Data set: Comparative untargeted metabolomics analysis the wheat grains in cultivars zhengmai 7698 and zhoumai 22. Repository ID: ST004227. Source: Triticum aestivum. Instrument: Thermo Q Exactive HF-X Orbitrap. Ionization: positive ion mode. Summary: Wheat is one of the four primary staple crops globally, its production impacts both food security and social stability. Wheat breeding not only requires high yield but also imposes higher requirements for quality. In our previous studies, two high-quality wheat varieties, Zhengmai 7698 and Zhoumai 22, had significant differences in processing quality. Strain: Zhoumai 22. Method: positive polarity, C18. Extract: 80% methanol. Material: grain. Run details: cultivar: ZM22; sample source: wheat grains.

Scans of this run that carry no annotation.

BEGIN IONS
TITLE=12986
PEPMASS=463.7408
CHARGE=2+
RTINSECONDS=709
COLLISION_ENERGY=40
86.097 70
163.016 24
310.915 52
369.989 29
425.152 79
440.738 29
443.163 83
463.741 100
502.329 68
575.503 25
END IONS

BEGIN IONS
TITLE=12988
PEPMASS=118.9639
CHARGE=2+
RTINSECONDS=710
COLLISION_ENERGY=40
56.943 55
86.953 31
86.956 38
86.964 35
88.969 24
90.948 23
102.948 43
104.964 100
213.603 33
213.630 34
END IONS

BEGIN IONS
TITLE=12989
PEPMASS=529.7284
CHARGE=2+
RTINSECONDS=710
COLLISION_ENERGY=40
84.960 38
86.097 39
158.928 48
214.918 43
232.928 100
250.939 46
481.936 86
506.180 56
506.679 35
577.517 41
END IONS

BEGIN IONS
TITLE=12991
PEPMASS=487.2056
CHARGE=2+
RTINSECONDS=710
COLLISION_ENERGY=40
136.931 30
154.942 34
210.968 24
213.849 21
232.928 35
319.195 23
455.188 47
464.204 34
473.127 52
473.197 100
END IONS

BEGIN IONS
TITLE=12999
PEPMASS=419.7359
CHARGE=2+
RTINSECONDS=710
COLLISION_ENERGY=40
84.960 17
98.976 26
110.975 15
217.651 25
226.603 17
232.928 17
396.735 100
397.237 44
405.737 11
419.731 23
END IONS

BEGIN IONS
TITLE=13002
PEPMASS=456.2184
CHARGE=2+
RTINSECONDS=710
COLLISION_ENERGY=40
136.931 12
154.942 16
232.928 13
300.084 15
309.089 29
313.205 13
319.194 19
337.206 11
443.162 14
456.218 100
END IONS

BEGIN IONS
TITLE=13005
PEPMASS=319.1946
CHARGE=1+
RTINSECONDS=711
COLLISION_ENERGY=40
56.966 25
84.960 24
110.976 8
132.929 14
160.923 24
178.934 12
188.918 17
206.929 34
224.940 18
319.194 100
END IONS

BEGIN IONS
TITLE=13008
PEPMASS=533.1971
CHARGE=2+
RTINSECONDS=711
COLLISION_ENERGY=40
84.960 12
213.957 16
232.928 18
319.194 32
337.205 23
473.125 11
510.193 100
510.695 44
519.199 25
519.701 12
END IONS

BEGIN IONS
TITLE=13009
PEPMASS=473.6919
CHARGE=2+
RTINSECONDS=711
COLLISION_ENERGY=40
84.960 35
158.928 33
186.923 24
214.918 36
232.928 79
250.939 31
362.237 52
362.886 30
473.690 100
585.145 55
END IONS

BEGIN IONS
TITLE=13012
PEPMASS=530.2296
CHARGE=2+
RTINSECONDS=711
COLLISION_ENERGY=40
84.960 30
158.928 41
186.923 34
214.116 29
214.918 41
232.928 100
250.939 46
481.935 44
506.678 31
577.517 29
END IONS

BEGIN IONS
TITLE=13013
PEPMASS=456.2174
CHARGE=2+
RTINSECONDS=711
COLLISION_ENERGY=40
136.931 16
154.942 15
232.928 15
300.083 21
309.089 28
313.204 17
319.195 21
337.204 14
443.161 15
456.217 100
END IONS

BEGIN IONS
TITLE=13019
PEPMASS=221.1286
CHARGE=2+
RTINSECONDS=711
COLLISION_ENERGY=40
58.066 20
84.960 19
90.977 14
132.929 18
160.923 25
178.934 13
188.918 13
206.929 31
221.128 100
224.939 20
END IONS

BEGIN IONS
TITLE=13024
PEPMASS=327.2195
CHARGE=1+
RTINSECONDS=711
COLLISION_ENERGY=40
56.965 26
84.960 24
232.928 11
248.900 9
295.194 22
312.897 8
313.204 100
314.209 8
317.178 8
327.219 10
END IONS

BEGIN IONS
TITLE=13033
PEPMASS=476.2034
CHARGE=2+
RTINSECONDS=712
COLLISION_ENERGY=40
84.960 41
158.928 46
186.923 48
214.918 43
232.928 100
233.932 22
250.938 35
363.888 25
395.177 29
476.199 33
END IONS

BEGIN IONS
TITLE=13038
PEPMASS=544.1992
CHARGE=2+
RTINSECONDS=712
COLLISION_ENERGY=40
84.960 46
158.928 35
186.923 39
214.917 64
217.045 39
217.071 49
232.929 96
250.938 47
507.198 100
507.702 32
END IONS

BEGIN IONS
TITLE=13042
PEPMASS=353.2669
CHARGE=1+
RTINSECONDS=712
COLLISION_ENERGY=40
56.966 21
84.960 16
110.975 5
158.928 7
232.928 9
321.210 67
322.214 7
339.220 100
340.223 13
353.270 39
END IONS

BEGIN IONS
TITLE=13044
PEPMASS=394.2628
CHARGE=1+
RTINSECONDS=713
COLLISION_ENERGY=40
84.960 68
158.928 59
186.923 22
204.933 20
214.918 26
232.928 100
250.939 45
366.268 32
377.760 68
378.263 35
END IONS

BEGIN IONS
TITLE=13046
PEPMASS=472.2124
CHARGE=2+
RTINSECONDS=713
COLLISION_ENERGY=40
84.960 38
86.097 47
213.962 49
232.928 59
313.204 34
326.888 36
385.961 38
441.123 33
449.211 100
449.710 47
END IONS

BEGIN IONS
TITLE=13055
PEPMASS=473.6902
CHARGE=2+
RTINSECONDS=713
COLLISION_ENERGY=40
84.960 41
158.928 33
214.918 37
215.125 30
232.928 93
250.939 40
362.237 59
362.886 45
473.689 100
585.144 58
END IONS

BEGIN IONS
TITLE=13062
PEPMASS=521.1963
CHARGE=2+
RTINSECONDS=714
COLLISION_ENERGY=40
84.960 12
214.918 8
215.889 20
232.928 20
319.194 18
337.205 11
498.193 33
498.695 13
507.199 100
507.700 42
END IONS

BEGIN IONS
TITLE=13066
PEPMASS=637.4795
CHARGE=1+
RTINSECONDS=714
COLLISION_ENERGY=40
158.927 4
214.918 7
217.880 7
217.906 19
232.929 11
263.068 3
300.945 3
300.976 6
319.710 3
637.480 100
END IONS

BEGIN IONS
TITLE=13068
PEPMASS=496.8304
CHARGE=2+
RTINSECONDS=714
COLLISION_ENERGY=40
84.960 25
104.107 18
158.928 32
184.073 31
186.923 28
214.917 45
232.928 100
250.939 37
370.868 21
482.813 28
END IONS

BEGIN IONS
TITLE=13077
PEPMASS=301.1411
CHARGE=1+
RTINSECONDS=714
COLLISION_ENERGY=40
84.960 21
198.855 7
214.092 18
214.118 6
222.899 7
240.909 7
254.844 8
272.854 14
273.028 5
301.141 100
END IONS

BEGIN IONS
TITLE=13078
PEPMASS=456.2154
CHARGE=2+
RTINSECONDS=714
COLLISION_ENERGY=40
136.931 14
154.942 14
217.737 25
232.929 20
300.084 14
309.089 34
319.193 17
425.152 16
443.162 20
456.220 100
END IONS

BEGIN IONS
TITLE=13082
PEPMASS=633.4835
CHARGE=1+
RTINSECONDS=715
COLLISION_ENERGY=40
132.887 16
158.928 17
213.973 16
216.784 100
216.811 48
223.924 18
300.963 42
END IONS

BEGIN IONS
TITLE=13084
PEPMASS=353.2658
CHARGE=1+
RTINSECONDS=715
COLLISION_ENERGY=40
56.966 28
84.960 18
158.928 7
232.928 10
300.977 9
321.210 69
322.213 7
339.220 100
340.225 15
353.270 51
END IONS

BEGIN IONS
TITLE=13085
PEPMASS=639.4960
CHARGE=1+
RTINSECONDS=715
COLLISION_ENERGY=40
55.920 3
300.966 34
421.935 4
639.495 100
END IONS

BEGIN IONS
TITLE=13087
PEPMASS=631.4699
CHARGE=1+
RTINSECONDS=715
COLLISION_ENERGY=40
66.901 32
240.878 32
300.982 100
433.177 38
510.532 42
631.469 51
END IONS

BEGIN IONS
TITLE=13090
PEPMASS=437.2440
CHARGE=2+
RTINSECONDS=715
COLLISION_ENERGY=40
84.960 50
136.931 31
154.942 31
158.928 53
186.923 32
214.243 55
214.918 36
232.928 100
250.939 46
335.004 32
END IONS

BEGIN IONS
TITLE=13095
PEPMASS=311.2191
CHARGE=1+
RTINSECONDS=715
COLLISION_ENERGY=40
84.960 22
180.888 12
190.873 24
208.883 64
214.850 16
226.894 49
236.879 17
264.873 79
282.883 28
311.219 100
END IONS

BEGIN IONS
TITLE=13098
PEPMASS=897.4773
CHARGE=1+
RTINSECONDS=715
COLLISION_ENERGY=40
136.931 71
154.942 81
172.952 55
298.981 36
300.944 81
300.986 42
319.194 64
337.206 54
473.196 43
897.479 100
END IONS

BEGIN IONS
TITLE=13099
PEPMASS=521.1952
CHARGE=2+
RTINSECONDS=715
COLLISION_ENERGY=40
84.960 13
184.074 18
214.475 57
232.928 32
300.965 16
319.195 19
337.206 15
498.192 43
507.199 100
507.700 36
END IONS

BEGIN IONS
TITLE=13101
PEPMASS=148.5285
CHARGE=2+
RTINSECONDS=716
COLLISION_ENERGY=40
84.960 100
102.971 5
218.441 8
221.634 6
221.655 3
END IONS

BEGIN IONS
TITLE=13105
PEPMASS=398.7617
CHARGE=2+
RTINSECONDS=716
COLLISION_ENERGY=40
56.966 19
86.097 54
125.000 19
163.016 22
319.194 96
320.197 18
321.210 19
337.205 73
339.220 29
478.329 100
END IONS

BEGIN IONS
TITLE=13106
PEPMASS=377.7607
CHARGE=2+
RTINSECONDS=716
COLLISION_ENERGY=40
56.966 11
84.960 20
158.928 21
186.923 9
214.917 13
232.928 35
233.932 20
250.938 16
251.943 9
377.760 100
END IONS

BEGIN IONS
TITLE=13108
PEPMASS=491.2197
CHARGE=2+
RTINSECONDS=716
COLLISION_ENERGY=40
84.960 20
158.928 37
186.923 30
214.918 42
232.928 100
250.939 42
362.886 49
380.897 36
468.217 48
468.720 22
END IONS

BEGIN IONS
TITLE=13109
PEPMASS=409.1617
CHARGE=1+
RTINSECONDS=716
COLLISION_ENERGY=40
84.960 34
158.928 58
186.923 25
204.933 15
214.918 32
232.928 100
250.939 43
362.886 40
380.896 28
409.162 47
END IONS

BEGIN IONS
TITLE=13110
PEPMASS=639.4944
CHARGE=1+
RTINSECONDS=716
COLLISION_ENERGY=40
79.061 4
215.077 40
215.103 20
232.929 6
300.946 9
300.985 10
466.013 5
639.496 100
END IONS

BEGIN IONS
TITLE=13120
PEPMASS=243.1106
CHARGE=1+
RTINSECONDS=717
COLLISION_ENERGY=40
84.960 48
182.956 9
182.997 7
196.972 20
210.951 11
214.260 29
214.983 14
228.960 9
229.074 9
243.111 100
END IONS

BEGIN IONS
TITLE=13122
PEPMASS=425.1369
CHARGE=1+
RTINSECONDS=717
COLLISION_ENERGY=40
84.960 46
90.977 22
158.928 56
176.939 19
214.918 30
232.928 100
250.938 42
288.922 19
300.982 20
425.135 93
END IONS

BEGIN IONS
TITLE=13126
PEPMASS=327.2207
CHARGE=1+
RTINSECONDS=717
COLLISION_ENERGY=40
56.966 25
84.960 18
158.928 7
219.255 6
232.927 10
295.193 19
312.897 8
313.204 100
314.208 9
327.221 7
END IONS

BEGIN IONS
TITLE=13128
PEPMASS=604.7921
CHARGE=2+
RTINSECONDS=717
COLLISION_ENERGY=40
158.928 24
186.923 23
214.108 20
214.134 49
214.917 67
232.928 100
250.939 46
362.885 19
474.833 50
492.845 42
END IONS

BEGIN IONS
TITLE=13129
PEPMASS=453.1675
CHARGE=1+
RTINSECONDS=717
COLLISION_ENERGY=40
84.960 21
158.928 8
176.939 5
186.924 5
204.934 6
206.930 8
232.928 25
250.939 11
300.955 12
453.166 100
END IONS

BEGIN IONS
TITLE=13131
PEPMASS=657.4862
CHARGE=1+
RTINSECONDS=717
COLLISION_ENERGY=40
154.837 26
232.012 23
258.207 22
280.856 24
300.959 100
367.045 29
459.230 26
END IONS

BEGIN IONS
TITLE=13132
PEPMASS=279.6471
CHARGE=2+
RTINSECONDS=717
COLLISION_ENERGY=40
84.960 48
158.928 67
176.938 12
186.923 32
204.933 15
213.417 5
214.918 61
232.928 100
233.932 7
250.939 27
END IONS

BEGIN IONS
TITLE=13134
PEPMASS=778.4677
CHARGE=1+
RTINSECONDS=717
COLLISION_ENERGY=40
136.931 100
154.942 72
172.952 27
210.968 25
228.978 38
300.949 56
301.004 37
455.185 30
473.198 71
778.471 52
END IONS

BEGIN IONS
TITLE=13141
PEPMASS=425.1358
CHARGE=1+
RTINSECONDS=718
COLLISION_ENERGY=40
84.960 34
90.977 29
158.928 38
204.933 14
214.919 21
220.935 12
232.928 65
250.939 35
288.923 20
425.136 100
END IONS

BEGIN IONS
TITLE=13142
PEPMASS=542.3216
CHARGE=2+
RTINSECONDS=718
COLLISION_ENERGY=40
86.097 21
104.107 94
146.982 28
214.918 22
216.500 25
232.928 34
250.939 13
474.834 16
483.248 60
542.322 100
END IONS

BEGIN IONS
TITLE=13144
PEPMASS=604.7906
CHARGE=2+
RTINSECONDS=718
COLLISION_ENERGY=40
104.107 19
158.928 20
186.923 27
214.918 61
232.929 100
250.939 37
300.945 31
362.887 22
474.835 45
492.844 53
END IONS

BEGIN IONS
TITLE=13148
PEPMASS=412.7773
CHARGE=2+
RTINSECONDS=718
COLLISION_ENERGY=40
84.960 36
158.928 28
215.854 53
232.928 77
236.920 27
250.941 31
282.905 100
339.221 45
366.872 30
504.343 32
END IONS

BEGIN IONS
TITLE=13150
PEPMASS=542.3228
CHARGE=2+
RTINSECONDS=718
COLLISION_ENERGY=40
86.097 20
104.107 97
146.982 27
214.357 42
214.918 17
232.929 34
337.274 13
474.833 16
483.249 68
542.322 100
END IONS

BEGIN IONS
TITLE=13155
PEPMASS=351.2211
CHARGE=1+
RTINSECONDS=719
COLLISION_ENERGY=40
84.960 23
90.977 37
160.924 35
188.918 25
206.929 57
213.817 22
224.939 36
319.194 100
336.887 34
337.205 73
END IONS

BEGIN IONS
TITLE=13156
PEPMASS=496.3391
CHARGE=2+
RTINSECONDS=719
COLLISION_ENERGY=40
86.097 22
104.107 50
158.928 15
184.073 100
214.918 22
217.594 27
232.928 47
250.938 25
350.891 14
496.341 58
END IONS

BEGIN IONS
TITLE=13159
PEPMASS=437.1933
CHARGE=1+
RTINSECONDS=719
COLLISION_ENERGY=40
84.960 6
158.928 5
214.261 5
214.918 3
219.998 4
220.022 3
232.928 8
300.960 3
404.853 3
437.192 100
END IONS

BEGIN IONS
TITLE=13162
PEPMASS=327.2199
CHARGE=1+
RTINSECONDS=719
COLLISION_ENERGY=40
56.966 23
71.953 6
84.960 16
158.929 7
232.928 8
295.195 19
312.905 7
313.205 100
314.208 7
327.220 7
END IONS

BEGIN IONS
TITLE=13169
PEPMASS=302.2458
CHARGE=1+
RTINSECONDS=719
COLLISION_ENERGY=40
84.960 25
164.107 7
232.938 10
242.923 9
260.933 27
270.918 14
274.903 6
282.922 6
288.928 60
302.247 100
END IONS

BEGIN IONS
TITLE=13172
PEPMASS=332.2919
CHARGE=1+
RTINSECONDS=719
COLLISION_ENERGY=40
84.960 44
158.928 35
186.923 13
204.934 18
232.928 19
250.939 12
300.964 39
318.915 15
322.868 25
332.292 100
END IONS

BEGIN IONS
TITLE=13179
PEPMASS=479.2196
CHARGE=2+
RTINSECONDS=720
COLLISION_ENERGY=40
86.097 10
158.928 12
186.924 12
213.682 55
214.918 10
232.928 22
300.975 12
309.090 12
456.217 100
456.718 39
END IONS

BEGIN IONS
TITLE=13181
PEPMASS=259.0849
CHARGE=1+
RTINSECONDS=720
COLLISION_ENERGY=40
59.032 14
73.047 12
75.027 13
84.960 100
91.057 10
158.928 12
212.946 45
214.846 28
230.957 39
245.230 24
END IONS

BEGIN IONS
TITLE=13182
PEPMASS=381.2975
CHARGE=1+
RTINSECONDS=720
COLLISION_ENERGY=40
84.960 52
158.928 39
162.921 31
232.928 53
236.921 46
250.939 26
254.932 23
264.869 15
366.873 17
381.299 100
END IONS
